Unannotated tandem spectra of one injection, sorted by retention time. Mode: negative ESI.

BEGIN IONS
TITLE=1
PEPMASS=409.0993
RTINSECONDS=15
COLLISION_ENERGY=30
325.1838 189
221.0312 79
203.0862 483
202.1023 61
202.0788 999
201.0706 57
135.9450 60
119.0172 47
END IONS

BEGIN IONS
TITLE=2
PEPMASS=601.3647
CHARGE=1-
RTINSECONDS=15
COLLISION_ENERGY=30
601.3591 999
339.1992 88
325.1848 87
203.0860 398
202.0788 941
137.9398 43
135.9451 60
80.9651 60
END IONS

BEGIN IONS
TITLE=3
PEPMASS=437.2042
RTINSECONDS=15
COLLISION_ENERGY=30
203.0863 449
202.0788 999
61.9885 56
END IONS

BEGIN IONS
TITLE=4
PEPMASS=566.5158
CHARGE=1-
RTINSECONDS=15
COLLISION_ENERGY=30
566.5138 51
203.0856 457
202.0788 999
END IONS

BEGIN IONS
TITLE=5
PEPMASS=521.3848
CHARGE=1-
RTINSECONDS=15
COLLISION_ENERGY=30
203.0860 486
202.1022 53
202.0788 999
163.1135 127
END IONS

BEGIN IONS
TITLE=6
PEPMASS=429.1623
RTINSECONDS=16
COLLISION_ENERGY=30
325.1854 42
311.1698 47
203.0862 431
202.1022 50
202.0788 796
202.0554 52
186.9339 49
166.0621 60
165.0675 58
153.0675 67
137.9409 81
135.9453 87
109.0663 42
96.9602 77
80.9652 55
61.9883 999
END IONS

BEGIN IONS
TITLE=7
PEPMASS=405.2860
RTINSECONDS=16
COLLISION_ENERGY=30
387.2782 116
341.1994 44
340.2053 61
339.2028 71
326.1884 78
325.1880 118
273.0895 83
203.0858 504
202.1016 59
202.0788 999
202.0556 75
135.9455 66
96.9605 132
94.9813 145
80.9652 678
76.9699 47
61.9883 237
END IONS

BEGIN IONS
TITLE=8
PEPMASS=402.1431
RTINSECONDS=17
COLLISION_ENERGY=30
360.0406 71
339.2014 199
203.0857 432
202.1022 54
202.0788 999
196.0287 51
96.9602 111
61.9884 78
END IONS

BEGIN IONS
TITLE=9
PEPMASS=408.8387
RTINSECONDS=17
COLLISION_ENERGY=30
325.1838 46
203.0859 479
202.0788 999
202.0553 52
135.9455 85
119.0173 77
END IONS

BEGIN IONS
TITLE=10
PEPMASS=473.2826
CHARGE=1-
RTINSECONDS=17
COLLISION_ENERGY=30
473.2823 999
339.2011 23
203.0864 67
202.0788 146
166.0623 12
135.9454 9
113.0357 8
61.9883 56
END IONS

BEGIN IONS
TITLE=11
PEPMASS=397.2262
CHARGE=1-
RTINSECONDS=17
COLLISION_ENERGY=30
397.2255 641
339.1985 175
203.0862 487
202.1019 52
202.0788 999
202.0555 47
61.9882 165
END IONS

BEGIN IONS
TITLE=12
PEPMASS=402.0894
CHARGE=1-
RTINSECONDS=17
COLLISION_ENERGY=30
402.0887 868
384.0804 58
360.0407 396
359.0334 92
342.0316 115
339.1993 999
314.0743 55
313.0699 87
268.1310 62
203.0860 392
202.0788 942
197.0928 63
196.0280 350
153.9813 110
141.0674 57
121.0295 143
119.0171 64
96.9601 566
94.9807 79
80.9653 71
79.9572 100
61.9882 485
END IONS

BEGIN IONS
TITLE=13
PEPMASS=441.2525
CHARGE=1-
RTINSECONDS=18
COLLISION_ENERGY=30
441.2545 366
203.0863 589
202.1020 63
202.0788 999
202.0552 51
135.9449 54
61.9884 61
END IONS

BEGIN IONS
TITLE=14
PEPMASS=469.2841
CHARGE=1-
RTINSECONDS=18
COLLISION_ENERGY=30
469.2830 387
203.0860 397
202.0788 999
61.9886 51
END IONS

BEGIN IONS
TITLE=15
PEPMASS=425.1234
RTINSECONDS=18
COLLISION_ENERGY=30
341.1976 43
340.2025 191
339.1991 576
325.1844 248
203.0864 176
202.0788 407
135.9453 132
96.9600 61
80.9652 48
61.9883 999
END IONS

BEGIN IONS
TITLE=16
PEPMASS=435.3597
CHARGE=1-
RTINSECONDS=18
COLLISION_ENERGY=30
435.3597 109
417.3458 63
389.3524 97
203.0862 582
202.0788 999
END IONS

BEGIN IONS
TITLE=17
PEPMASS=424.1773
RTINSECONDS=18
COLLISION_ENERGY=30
340.2025 170
339.1990 999
325.1849 92
203.0860 204
202.0788 438
166.0626 45
155.0286 49
135.9450 125
82.9609 95
80.9651 101
61.9883 762
END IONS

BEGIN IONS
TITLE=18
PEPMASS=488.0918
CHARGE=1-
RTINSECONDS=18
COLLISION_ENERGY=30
224.0689 43
203.0859 503
202.0788 999
202.0550 55
END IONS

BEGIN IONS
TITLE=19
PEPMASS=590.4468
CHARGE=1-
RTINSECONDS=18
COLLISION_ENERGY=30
590.4429 330
203.0861 431
202.0788 999
END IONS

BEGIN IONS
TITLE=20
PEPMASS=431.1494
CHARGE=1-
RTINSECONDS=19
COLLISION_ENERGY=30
203.0859 428
202.0788 999
61.9884 41
END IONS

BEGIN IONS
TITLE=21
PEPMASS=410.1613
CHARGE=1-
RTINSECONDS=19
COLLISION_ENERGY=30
392.2371 59
391.2311 99
326.1875 170
325.1846 999
311.1707 52
221.0311 65
203.0867 240
202.0788 602
187.0616 55
137.9410 96
135.9450 188
119.0168 94
61.9884 322
END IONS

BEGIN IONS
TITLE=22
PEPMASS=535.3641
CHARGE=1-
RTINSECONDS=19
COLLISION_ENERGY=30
240.1456 41
203.0862 514
202.0788 999
163.1132 80
61.9887 59
END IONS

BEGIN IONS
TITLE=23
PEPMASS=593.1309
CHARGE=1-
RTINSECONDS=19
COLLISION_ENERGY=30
549.3502 53
417.0965 43
340.2043 66
339.1992 228
329.2377 41
325.1858 118
313.0731 71
311.2250 146
281.2484 123
209.0453 515
203.0860 487
202.0788 999
184.9381 65
165.0199 84
135.9456 115
121.0294 603
END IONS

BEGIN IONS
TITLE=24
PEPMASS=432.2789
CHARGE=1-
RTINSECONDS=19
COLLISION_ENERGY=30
432.2767 66
203.0855 531
202.0788 999
80.9649 170
END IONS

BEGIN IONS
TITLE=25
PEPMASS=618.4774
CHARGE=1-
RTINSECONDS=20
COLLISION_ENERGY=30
618.4773 292
203.0860 441
202.0788 999
END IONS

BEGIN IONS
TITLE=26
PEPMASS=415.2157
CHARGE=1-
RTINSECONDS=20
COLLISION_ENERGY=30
415.2205 51
203.0865 574
202.0788 999
152.9866 112
END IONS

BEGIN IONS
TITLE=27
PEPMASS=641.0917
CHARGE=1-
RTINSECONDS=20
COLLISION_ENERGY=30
203.0856 417
202.1022 56
202.0788 999
202.0553 62
END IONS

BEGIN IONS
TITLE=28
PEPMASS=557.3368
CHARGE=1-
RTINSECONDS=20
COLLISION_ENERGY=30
557.3359 216
203.0863 503
202.0788 999
END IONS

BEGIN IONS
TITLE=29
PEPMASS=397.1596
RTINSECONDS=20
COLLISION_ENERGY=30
339.1990 174
311.1685 46
203.0862 499
202.0788 999
96.9603 42
61.9883 139
END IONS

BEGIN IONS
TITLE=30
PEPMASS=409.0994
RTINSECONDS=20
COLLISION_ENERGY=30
391.2329 153
343.8712 59
325.2314 53
325.1847 999
325.1363 45
255.2337 54
221.0308 254
203.0865 450
202.0788 893
187.0612 157
184.9388 55
135.9453 559
119.0170 369
96.9600 49
94.9808 45
80.9654 51
61.9885 295
END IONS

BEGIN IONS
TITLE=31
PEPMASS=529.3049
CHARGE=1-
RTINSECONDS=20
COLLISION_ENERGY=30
529.3051 213
203.0861 446
202.0788 999
END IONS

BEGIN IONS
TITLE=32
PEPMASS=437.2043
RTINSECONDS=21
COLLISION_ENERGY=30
418.3524 77
390.3567 133
353.2032 49
339.1979 73
325.1848 74
283.2638 76
268.1312 55
209.0934 58
203.0860 520
202.0788 999
202.0555 54
201.0717 50
197.0943 101
138.0559 46
135.9454 64
129.0672 81
126.0569 102
124.0411 45
119.0177 66
96.9605 71
80.9654 54
61.9884 492
END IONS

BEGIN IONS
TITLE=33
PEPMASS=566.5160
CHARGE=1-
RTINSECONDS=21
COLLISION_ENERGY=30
566.5151 319
339.1982 189
325.1843 235
311.2218 46
308.2579 40
268.2286 46
261.2244 49
255.2322 43
203.0864 467
202.0788 999
200.9120 51
184.9384 66
137.9408 54
135.9453 86
61.9884 233
END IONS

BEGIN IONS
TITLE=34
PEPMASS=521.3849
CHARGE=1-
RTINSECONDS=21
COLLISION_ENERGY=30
203.0865 513
202.0788 999
202.0553 60
163.1134 128
61.9884 42
END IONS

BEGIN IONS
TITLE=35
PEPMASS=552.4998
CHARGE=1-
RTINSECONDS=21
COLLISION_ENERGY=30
552.5002 45
203.0864 491
202.0788 999
END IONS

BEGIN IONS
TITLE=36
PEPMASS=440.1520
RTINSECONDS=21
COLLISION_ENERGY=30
339.1992 197
203.0861 466
202.0788 999
61.9884 114
END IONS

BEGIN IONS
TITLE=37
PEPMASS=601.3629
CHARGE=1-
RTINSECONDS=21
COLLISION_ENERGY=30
601.3588 228
203.0857 478
202.0788 999
END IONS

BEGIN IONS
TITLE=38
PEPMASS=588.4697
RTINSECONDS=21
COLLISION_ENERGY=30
588.4689 134
203.0861 458
202.1020 50
202.0788 999
END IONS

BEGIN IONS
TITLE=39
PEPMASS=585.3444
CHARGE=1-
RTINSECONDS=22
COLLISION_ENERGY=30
422.2159 43
409.2228 142
367.2114 255
339.1998 85
325.1842 76
233.1032 63
203.0857 472
202.1021 66
202.0788 999
202.0551 69
184.9385 47
137.9406 65
135.9455 139
61.9884 249
END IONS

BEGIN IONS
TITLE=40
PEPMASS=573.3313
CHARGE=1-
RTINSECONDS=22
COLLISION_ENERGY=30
573.3298 139
203.0858 539
202.0788 999
202.0553 58
61.9883 56
END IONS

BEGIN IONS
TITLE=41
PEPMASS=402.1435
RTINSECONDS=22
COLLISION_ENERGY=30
384.0760 67
361.0422 46
360.0409 388
359.0346 71
342.0297 85
340.2018 73
339.2510 46
339.1987 999
325.1855 47
313.0714 78
203.0863 369
202.0788 684
197.0929 58
196.0284 310
153.9812 81
121.0294 138
119.0171 41
96.9601 549
94.9806 55
80.9650 42
79.9573 71
61.9883 476
END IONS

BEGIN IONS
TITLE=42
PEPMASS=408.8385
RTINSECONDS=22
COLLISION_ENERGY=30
391.2321 44
325.1843 91
221.0315 42
203.0858 527
202.1021 59
202.0788 999
135.9455 103
119.0173 61
END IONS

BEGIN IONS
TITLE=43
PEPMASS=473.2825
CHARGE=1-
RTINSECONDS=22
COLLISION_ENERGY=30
473.2821 999
339.1991 20
203.0860 55
202.0788 137
166.0628 11
135.9446 11
113.0359 7
80.9654 11
61.9883 64
END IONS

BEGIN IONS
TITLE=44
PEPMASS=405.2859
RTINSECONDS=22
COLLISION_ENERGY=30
203.0864 461
202.1023 52
202.0788 999
80.9654 94
END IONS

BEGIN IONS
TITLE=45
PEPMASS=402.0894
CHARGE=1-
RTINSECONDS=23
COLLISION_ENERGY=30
402.0889 740
384.0757 55
366.1659 63
360.0410 394
359.0338 80
342.0318 91
340.2029 52
339.1989 999
314.0761 51
313.0728 96
203.0858 329
202.0788 632
197.0929 51
196.0282 293
166.0623 47
153.9816 90
146.0612 47
121.0290 153
119.0173 47
96.9601 526
79.9573 65
61.9882 469
END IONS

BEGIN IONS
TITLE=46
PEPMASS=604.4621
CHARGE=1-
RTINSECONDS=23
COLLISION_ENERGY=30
604.4614 597
350.2365 51
203.0861 468
202.0788 999
202.0554 60
END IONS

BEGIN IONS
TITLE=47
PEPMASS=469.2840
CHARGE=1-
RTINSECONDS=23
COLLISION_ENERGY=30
469.2834 999
325.1842 14
311.1680 16
310.1945 14
203.1352 15
203.0862 192
202.0788 343
202.0553 23
166.0622 14
137.9398 15
135.9448 50
96.9600 32
80.9654 30
61.9884 217
END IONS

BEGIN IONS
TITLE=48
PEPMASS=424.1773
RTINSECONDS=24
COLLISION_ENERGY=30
340.2029 154
339.1990 999
325.1826 85
203.0867 182
202.0788 379
166.0628 53
135.9452 102
82.9608 102
80.9652 88
61.9883 748
END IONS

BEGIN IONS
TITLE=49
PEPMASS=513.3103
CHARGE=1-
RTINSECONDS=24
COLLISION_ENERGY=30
513.3073 251
203.0866 487
202.0788 999
135.9461 45
61.9885 78
END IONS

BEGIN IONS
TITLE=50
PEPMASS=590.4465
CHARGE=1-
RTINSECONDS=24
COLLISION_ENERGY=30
590.4460 356
203.0862 513
202.0788 999
END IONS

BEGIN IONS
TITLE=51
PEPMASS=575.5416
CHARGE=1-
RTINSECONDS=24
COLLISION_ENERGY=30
281.2486 130
203.0862 508
202.0788 999
END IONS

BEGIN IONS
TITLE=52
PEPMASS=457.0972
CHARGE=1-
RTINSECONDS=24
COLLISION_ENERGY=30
203.0856 512
202.0788 999
END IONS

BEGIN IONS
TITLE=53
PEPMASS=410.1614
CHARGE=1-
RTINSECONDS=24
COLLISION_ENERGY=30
391.2347 82
326.1888 155
325.1844 999
325.1355 46
311.1694 77
255.2334 47
221.0309 55
203.0861 390
202.0788 583
137.9405 113
135.9454 198
119.0172 107
61.9883 344
END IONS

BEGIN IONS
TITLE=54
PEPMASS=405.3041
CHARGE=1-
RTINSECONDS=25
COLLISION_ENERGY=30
203.0855 512
202.0788 999
80.9653 119
END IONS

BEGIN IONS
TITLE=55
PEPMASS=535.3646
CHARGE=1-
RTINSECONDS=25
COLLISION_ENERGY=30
491.3757 52
203.0857 497
202.0788 999
163.1133 114
END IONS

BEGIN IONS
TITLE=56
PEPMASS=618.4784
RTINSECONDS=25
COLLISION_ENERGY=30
618.4761 263
203.0863 530
202.1020 50
202.0788 999
END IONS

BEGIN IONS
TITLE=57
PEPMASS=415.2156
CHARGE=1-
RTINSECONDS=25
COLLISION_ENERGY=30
203.0865 469
202.1021 47
202.0788 999
152.9871 46
61.9885 63
END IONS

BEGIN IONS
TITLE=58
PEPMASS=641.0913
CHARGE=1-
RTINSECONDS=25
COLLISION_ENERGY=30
203.0860 536
202.1021 58
202.0788 999
202.0551 49
END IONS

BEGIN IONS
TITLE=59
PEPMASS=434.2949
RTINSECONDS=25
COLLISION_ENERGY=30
434.2974 104
203.0857 475
202.0788 999
END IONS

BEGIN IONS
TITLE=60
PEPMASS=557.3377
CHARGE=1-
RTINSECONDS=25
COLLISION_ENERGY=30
557.3348 231
203.0859 437
202.1021 54
202.0788 999
202.0552 57
END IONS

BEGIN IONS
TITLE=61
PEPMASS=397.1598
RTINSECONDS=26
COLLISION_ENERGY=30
351.3654 46
340.2025 101
339.1995 999
339.1490 54
312.1717 137
311.1693 168
242.1021 56
203.0859 469
202.0788 915
141.0677 45
137.9402 62
135.9455 49
96.9600 186
83.0502 50
61.9883 827
END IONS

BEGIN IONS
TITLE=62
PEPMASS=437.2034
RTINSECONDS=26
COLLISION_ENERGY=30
390.3501 46
203.0857 431
202.0788 999
202.0555 45
61.9885 90
END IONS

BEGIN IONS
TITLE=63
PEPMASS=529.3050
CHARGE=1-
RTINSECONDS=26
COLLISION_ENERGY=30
529.3052 138
203.0861 411
202.0788 999
202.0555 53
END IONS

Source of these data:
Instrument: Thermo Orbitrap Exploris 120
Run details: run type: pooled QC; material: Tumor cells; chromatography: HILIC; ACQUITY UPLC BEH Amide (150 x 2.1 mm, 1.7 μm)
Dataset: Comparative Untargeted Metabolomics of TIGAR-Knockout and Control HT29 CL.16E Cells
